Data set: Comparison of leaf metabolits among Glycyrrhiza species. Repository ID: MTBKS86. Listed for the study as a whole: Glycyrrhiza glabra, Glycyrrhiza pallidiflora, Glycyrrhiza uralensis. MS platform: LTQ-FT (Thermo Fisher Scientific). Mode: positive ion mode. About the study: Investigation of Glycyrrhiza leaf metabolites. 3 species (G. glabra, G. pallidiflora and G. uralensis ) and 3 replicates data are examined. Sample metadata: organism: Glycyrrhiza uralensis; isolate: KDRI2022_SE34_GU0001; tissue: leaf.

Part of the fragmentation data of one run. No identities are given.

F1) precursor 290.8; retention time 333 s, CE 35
206.9 [1000]

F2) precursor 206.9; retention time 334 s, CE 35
122.9 [1000]

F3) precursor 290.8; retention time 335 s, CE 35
206.9 [1000]
123.0 [30]

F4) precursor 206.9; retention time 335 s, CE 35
122.9 [1000]

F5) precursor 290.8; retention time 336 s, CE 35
206.8 [1000]

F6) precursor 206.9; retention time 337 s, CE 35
122.9 [1000]

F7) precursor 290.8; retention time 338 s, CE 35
206.9 [1000]

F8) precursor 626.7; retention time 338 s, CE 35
542.7 [1000]
542.0 [399]
458.6 [209]
608.3 [175]
520.5 [63]
580.4 [43]
539.9 [41]
457.9 [36]
290.9 [36]
414.3 [31]

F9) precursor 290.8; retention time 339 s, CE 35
206.8 [1000]

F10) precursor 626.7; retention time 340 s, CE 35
542.6 [1000]
458.5 [176]
608.3 [173]
541.7 [172]
290.8 [47]
520.5 [38]

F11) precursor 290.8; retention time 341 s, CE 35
206.8 [1000]

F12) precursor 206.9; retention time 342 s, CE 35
122.9 [1000]

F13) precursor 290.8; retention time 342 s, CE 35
206.9 [1000]

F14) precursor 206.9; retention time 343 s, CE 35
122.9 [1000]

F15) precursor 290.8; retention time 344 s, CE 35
206.8 [1000]

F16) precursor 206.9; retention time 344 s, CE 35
123.0 [1000]

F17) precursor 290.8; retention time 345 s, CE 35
206.9 [1000]

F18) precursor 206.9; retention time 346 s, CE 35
122.9 [1000]

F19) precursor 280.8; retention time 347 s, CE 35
113.0 [1000]
196.8 [875]
122.9 [45]
207.0 [36]

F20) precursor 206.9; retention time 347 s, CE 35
122.9 [1000]

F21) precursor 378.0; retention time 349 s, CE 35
310.0 [1000]

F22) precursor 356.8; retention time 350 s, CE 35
209.0 [1000]
282.9 [104]

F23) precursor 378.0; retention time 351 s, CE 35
310.0 [1000]

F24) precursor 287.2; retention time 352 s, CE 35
211.1 [1000]
269.0 [733]
213.0 [688]
209.1 [337]
188.9 [274]
250.9 [256]
249.0 [160]
224.9 [125]
174.9 [95]
207.0 [85]

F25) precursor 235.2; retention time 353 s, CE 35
86.1 [1000]

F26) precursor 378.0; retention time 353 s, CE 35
310.0 [1000]

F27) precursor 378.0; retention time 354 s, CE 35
310.0 [1000]

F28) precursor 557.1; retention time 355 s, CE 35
539.1 [1000]
363.1 [390]
497.1 [40]

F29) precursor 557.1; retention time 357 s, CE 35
539.2 [1000]
363.1 [392]
497.1 [54]
347.2 [31]

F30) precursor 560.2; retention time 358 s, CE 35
204.1 [1000]
542.1 [191]
186.0 [82]
363.1 [51]
365.4 [46]
168.1 [40]
364.2 [36]
470.2 [32]

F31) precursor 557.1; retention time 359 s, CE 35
539.1 [1000]
363.1 [415]
497.0 [49]
347.2 [44]

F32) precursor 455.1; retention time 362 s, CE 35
293.1 [1000]
436.8 [401]
352.1 [230]
395.1 [222]
357.1 [180]
381.0 [136]
275.0 [124]
262.1 [123]
305.1 [111]
343.2 [90]

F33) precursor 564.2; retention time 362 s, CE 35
255.0 [1000]
416.9 [309]
163.0 [46]
208.0 [34]
324.8 [31]

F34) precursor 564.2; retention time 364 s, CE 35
255.0 [1000]
417.0 [321]
416.2 [46]
325.0 [38]
163.1 [34]

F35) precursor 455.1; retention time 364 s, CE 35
293.1 [1000]
436.7 [281]
395.1 [240]
365.5 [85]
309.2 [73]
352.4 [64]
379.1 [64]
356.8 [62]
205.3 [60]
259.1 [58]

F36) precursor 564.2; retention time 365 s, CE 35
254.9 [1000]
417.0 [243]
416.3 [60]

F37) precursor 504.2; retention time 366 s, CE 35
148.1 [1000]

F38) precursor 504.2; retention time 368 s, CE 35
148.1 [1000]

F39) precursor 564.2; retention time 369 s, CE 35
255.0 [1000]
416.9 [337]
534.9 [45]
324.7 [38]
237.1 [36]

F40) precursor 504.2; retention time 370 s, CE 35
148.1 [1000]
333.2 [70]
406.1 [66]
369.1 [59]
355.0 [35]
486.2 [34]
487.3 [34]
317.1 [33]
250.2 [30]

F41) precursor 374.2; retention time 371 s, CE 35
356.8 [1000]
195.0 [544]
356.1 [167]
321.0 [58]
338.8 [50]
290.6 [43]
320.4 [38]
163.0 [33]

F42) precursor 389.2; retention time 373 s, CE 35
195.1 [1000]
371.1 [281]
141.0 [64]
177.0 [58]
126.9 [50]
301.1 [49]
380.2 [47]
291.0 [40]
369.1 [37]
329.1 [36]

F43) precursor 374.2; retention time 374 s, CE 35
356.9 [1000]
195.1 [725]
356.1 [278]
321.0 [93]
338.5 [75]
164.1 [64]
259.2 [46]
241.9 [41]
290.5 [38]
339.2 [37]

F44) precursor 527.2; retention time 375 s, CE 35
365.1 [1000]
347.2 [33]

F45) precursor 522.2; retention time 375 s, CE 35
343.1 [1000]
494.8 [923]
504.0 [886]
513.5 [871]
325.0 [634]
405.2 [546]
504.7 [526]
442.1 [517]
393.6 [458]
436.6 [362]

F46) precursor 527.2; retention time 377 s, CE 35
365.1 [1000]

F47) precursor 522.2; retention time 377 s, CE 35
346.1 [1000]
447.7 [738]
504.3 [677]
461.8 [653]
342.7 [629]
324.9 [370]
505.1 [348]

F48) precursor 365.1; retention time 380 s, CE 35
203.1 [1000]
185.1 [643]

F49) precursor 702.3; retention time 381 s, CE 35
453.7 [1000]
541.4 [750]
633.5 [312]
490.4 [189]

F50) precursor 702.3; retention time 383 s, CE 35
541.4 [1000]
379.1 [260]
347.3 [246]
375.6 [221]
407.6 [148]

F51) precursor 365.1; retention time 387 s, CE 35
203.1 [1000]
185.0 [632]

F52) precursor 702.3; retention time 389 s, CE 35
615.8 [1000]
473.2 [377]
459.9 [149]
305.2 [135]
684.2 [76]

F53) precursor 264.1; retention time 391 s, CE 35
246.0 [1000]
228.0 [205]
200.1 [70]

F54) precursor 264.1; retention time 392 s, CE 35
246.0 [1000]
228.1 [204]
200.1 [70]

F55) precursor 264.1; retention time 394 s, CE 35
246.0 [1000]
228.0 [205]
200.1 [64]

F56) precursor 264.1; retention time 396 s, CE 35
246.0 [1000]
228.0 [210]
200.1 [61]

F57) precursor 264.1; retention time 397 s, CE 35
246.0 [1000]
228.0 [231]
200.1 [64]

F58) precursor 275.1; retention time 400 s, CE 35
138.1 [1000]
152.1 [397]
231.1 [109]
94.1 [73]

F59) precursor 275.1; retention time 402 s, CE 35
138.1 [1000]
152.1 [393]
231.1 [103]
94.1 [68]
187.2 [32]

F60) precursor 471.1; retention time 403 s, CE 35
247.1 [1000]
229.1 [44]

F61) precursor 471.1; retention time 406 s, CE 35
247.0 [1000]
245.1 [65]
229.1 [44]
453.0 [32]

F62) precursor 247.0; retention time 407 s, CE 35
229.0 [1000]
167.0 [31]

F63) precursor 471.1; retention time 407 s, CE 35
247.1 [1000]
245.1 [272]
453.0 [61]
229.1 [42]
435.1 [32]

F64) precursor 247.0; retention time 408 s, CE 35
229.0 [1000]
167.1 [32]

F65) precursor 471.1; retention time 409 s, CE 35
245.2 [1000]
247.1 [893]
358.2 [76]
453.0 [70]
435.1 [54]
229.1 [39]

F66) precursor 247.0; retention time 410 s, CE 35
229.1 [1000]
167.1 [34]

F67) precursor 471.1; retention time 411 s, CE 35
245.1 [1000]
247.0 [479]
358.3 [78]
453.0 [42]

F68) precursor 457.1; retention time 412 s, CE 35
421.1 [1000]
439.0 [769]
383.0 [131]
233.2 [87]
325.3 [79]
337.1 [70]
448.2 [64]
365.1 [60]
397.1 [57]
295.2 [48]

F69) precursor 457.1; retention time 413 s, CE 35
421.2 [1000]
439.0 [978]
383.0 [137]
233.1 [78]
364.8 [62]
323.1 [47]
311.1 [46]
352.6 [46]
325.2 [44]
440.3 [42]

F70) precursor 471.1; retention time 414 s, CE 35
245.1 [1000]
247.0 [509]
358.3 [66]
453.1 [64]

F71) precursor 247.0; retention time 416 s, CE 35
229.0 [1000]

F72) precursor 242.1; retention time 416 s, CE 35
224.0 [1000]
224.9 [449]
207.1 [159]
189.0 [131]
206.5 [89]

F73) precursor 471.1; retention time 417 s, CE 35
247.1 [1000]
245.2 [305]
453.1 [79]
229.1 [48]
358.2 [32]

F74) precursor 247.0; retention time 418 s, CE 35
229.0 [1000]
167.1 [32]

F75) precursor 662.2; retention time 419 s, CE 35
478.9 [1000]
305.0 [717]
287.1 [651]
626.6 [305]
323.0 [302]
450.8 [242]
608.6 [194]
432.9 [136]
269.1 [135]
259.1 [125]

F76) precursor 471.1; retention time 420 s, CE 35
245.2 [1000]
247.1 [877]
453.1 [253]
376.2 [156]
358.1 [108]
396.9 [99]
374.2 [70]
229.1 [61]
452.5 [58]
321.2 [34]

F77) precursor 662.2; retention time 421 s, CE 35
479.0 [1000]
305.1 [785]
287.0 [625]
323.0 [333]
626.7 [245]
608.7 [186]
450.9 [176]
259.0 [135]
269.1 [127]
432.8 [113]

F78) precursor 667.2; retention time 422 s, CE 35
363.1 [1000]
327.1 [211]
551.1 [203]
345.2 [119]
649.2 [102]

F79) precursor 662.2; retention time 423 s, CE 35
479.0 [1000]
305.1 [738]
287.0 [371]
626.6 [219]
322.9 [214]
259.1 [195]
608.6 [140]
626.0 [113]
251.1 [100]
451.1 [98]

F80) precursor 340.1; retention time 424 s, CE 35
322.1 [1000]
175.0 [530]
189.0 [354]
304.6 [200]
287.1 [144]
171.0 [96]
157.0 [88]

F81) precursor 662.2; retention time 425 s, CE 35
479.0 [1000]
305.2 [735]
322.9 [541]
287.0 [437]
450.8 [214]
366.0 [213]
530.3 [199]
303.2 [173]
432.9 [169]
608.7 [155]

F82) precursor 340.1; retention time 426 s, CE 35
322.0 [1000]
175.0 [527]
189.0 [331]
304.8 [208]
287.1 [140]
171.0 [93]
157.0 [85]
308.0 [37]

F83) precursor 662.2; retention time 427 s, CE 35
287.1 [1000]
644.2 [878]
339.9 [585]
500.3 [581]
602.3 [579]
322.8 [562]
530.2 [543]
511.8 [525]
478.9 [524]
541.1 [521]

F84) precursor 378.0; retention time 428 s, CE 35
309.9 [1000]

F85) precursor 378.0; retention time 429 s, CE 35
310.0 [1000]

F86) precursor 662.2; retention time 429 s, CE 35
479.0 [1000]
305.1 [936]
287.1 [755]
258.9 [295]
626.9 [273]
415.1 [244]
450.9 [241]
644.2 [240]
323.1 [191]
269.1 [158]

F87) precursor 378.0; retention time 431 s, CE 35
310.0 [1000]

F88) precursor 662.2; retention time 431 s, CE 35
478.9 [1000]
305.1 [821]
287.1 [687]
323.0 [303]
626.6 [282]
450.9 [276]
608.3 [236]
322.4 [182]
415.0 [164]
241.2 [154]

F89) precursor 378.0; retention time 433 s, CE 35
310.0 [1000]

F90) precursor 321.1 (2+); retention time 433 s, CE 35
256.6 [1000]
383.1 [889]
130.1 [774]
312.5 [632]
512.1 [603]
289.7 [263]
552.1 [138]
423.2 [89]
247.7 [78]
384.2 [77]

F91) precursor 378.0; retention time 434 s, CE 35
309.9 [1000]

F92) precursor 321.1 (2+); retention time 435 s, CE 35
256.6 [1000]
383.1 [873]
130.0 [749]
312.5 [624]
512.1 [617]
289.8 [230]
552.1 [113]
423.1 [108]
280.5 [90]
247.7 [85]

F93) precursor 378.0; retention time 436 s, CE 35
310.0 [1000]

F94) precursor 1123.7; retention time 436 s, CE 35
1065.6 [1000]
1105.7 [251]
994.6 [80]
1037.7 [45]
1066.6 [38]
1095.6 [35]

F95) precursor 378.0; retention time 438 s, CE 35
310.0 [1000]

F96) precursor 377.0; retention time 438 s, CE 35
309.0 [1000]
308.0 [293]

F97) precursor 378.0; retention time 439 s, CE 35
309.9 [1000]

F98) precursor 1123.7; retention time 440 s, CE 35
1065.6 [1000]
1105.6 [249]
994.6 [78]
1037.6 [37]
1095.6 [36]
1066.7 [32]

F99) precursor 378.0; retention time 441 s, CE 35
310.0 [1000]

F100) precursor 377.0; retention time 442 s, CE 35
309.0 [1000]
308.0 [297]

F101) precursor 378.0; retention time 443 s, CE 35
310.0 [1000]

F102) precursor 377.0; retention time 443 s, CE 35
309.0 [1000]
308.0 [301]

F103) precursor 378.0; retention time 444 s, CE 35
310.0 [1000]

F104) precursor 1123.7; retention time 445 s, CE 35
1065.6 [1000]
1105.6 [248]
994.6 [76]
1037.6 [40]
1066.6 [35]
1095.7 [35]

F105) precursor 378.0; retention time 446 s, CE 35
310.0 [1000]

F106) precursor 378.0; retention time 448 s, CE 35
310.0 [1000]

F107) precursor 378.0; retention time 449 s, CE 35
310.0 [1000]

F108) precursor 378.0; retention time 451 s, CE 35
310.0 [1000]

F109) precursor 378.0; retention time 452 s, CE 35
310.0 [1000]

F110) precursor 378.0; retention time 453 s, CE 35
310.0 [1000]

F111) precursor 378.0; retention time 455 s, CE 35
310.0 [1000]

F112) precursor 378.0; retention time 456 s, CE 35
310.0 [1000]

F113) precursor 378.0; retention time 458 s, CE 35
310.0 [1000]

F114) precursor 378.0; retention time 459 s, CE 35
310.0 [1000]

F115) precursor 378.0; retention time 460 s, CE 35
310.0 [1000]

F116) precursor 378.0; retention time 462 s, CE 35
310.0 [1000]

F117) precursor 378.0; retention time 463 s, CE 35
310.0 [1000]

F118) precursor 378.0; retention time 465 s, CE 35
310.0 [1000]
